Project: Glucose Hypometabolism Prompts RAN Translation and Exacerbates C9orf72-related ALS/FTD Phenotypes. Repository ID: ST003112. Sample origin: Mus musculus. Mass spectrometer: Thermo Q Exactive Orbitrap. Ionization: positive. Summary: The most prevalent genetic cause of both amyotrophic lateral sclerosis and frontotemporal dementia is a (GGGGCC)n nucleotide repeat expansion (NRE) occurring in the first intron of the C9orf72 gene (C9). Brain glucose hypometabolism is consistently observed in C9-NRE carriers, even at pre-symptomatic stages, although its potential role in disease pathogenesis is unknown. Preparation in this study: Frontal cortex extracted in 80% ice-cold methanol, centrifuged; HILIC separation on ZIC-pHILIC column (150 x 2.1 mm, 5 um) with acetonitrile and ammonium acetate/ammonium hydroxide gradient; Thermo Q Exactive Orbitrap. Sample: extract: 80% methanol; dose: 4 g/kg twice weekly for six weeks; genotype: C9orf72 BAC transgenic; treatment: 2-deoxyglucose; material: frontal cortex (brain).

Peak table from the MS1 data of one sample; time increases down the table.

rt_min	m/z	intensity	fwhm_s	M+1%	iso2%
0.89	163.139	2.9e4	29	-	-
1.23	170.128	4.3e4	40	-	-
1.23	83.058	2.5e4	25	-	-
1.26	163.139	2.4e4	32	-	-
1.60	265.176	4.0e4	30	-	-
1.71	100.112	2.3e5	22	-	-
1.71	144.927	4.2e4	79	-	-
1.74	104.107	1.1e5	19	-	-
1.82	628.192	7.7e4	5	-	-
1.82	554.174	7.4e4	5	-	-
1.85	376.258	3.9e5	18	24	-
1.85	86.274	1.3e5	14	-	-
1.85	72.822	1.2e5	9	-	-
1.85	165.050	5.2e4	52	-	-
1.87	573.113	4.5e5	9	-	-
1.87	572.861	4.4e5	10	-	-
1.87	865.538	3.4e5	11	-	-
1.87	887.552	3.1e5	10	-	-
1.87	953.090	2.8e5	13	-	-
1.87	729.457	2.1e5	4	-	-
1.87	72.785	2.1e5	10	-	-
1.87	93.557	1.9e5	15	-	-
1.87	583.869	1.9e5	14	81	-
1.87	495.300	1.6e5	13	-	-
1.87	74.415	1.3e5	8	-	-
1.87	98.393	1.2e5	13	-	-
1.87	434.311	9.7e4	5	-	-
1.87	743.797	9.2e4	9	-	-
1.89	685.431	4.7e5	11	-	-
1.89	71.154	3.0e5	9	-	-
1.89	539.326	2.2e5	14	-	-
1.89	81.383	2.0e5	14	-	-
1.89	497.644	1.8e5	8	-	-
1.89	584.119	1.8e5	8	-	-
1.89	96.003	1.7e5	10	-	-
1.89	91.053	1.5e5	14	-	-
1.89	98.448	9.8e4	6	-	-
1.89	78.936	8.9e4	13	-	-
1.89	71.228	8.3e4	8	-	-
1.89	72.859	6.5e4	6	-	-
1.91	728.454	4.7e5	13	79	-
1.91	502.649	4.7e5	9	-	-
1.91	529.588	4.6e5	11	-	-
1.91	623.396	3.8e5	19	-	-
1.91	458.623	3.4e5	15	114	-
1.91	71.192	3.2e5	11	-	-
1.91	517.322	3.1e5	14	-	-
1.91	495.320	2.7e5	15	-	-
1.91	561.681	2.6e5	8	104	-
1.91	93.501	2.2e5	17	-	-
1.91	71.229	1.9e5	8	-	-
1.91	83.829	1.8e5	15	-	-
1.91	78.937	1.6e5	17	-	-
1.91	656.907	1.6e5	9	-	-
1.91	91.109	1.2e5	18	-	-
1.91	467.625	1.2e5	9	-	-
1.91	71.191	1.1e5	13	-	-
1.91	757.805	1.0e5	11	174	-
1.91	93.555	9.7e4	17	-	-
1.91	93.499	9.6e4	19	-	-
1.91	95.945	7.9e4	17	-	-
1.91	96.001	7.0e4	10	-	-
1.91	72.784	6.4e4	15	-	-
1.93	86.163	4.8e5	18	-	-
1.93	83.773	4.5e5	18	-	-
1.93	88.609	4.3e5	15	-	-
1.93	485.061	3.9e5	9	-	-
1.93	443.948	3.6e5	9	-	-
1.93	86.219	3.6e5	18	-	-
1.93	73.933	3.6e5	15	-	-
1.93	88.665	3.5e5	13	-	-
1.93	91.055	3.5e5	15	-	-
1.93	503.313	3.2e5	13	-	-
1.93	91.111	3.2e5	17	-	-
1.93	524.651	3.1e5	11	-	-
1.93	81.270	3.0e5	15	-	-
1.93	612.722	2.9e5	11	-	-
1.93	473.967	2.8e5	10	60	-
1.93	551.601	2.7e5	8	-	-
1.93	95.947	2.4e5	13	-	-
1.93	86.162	2.2e5	17	-	-
1.93	81.326	2.2e5	15	-	-
1.93	743.128	2.1e5	10	174	-
1.93	83.772	2.0e5	17	-	-
1.93	78.880	1.9e5	17	-	-
1.93	88.608	1.9e5	14	-	-
1.93	88.721	1.9e5	11	-	-
1.93	86.275	1.6e5	13	-	-
1.93	88.663	1.4e5	8	-	-
1.93	700.441	1.1e5	15	-	-
1.93	366.283	9.8e4	17	-	-
1.93	88.719	9.0e4	10	-	-
1.93	74.453	8.2e4	15	-	-
1.95	573.363	4.4e5	8	-	-
1.95	546.676	3.8e5	11	98	-
1.95	531.997	3.4e5	13	91	-
1.95	71.487	3.1e5	18	-	-
1.95	78.824	3.1e5	14	-	-
1.95	76.378	2.9e5	18	-	-
1.95	490.316	2.6e5	22	-	-
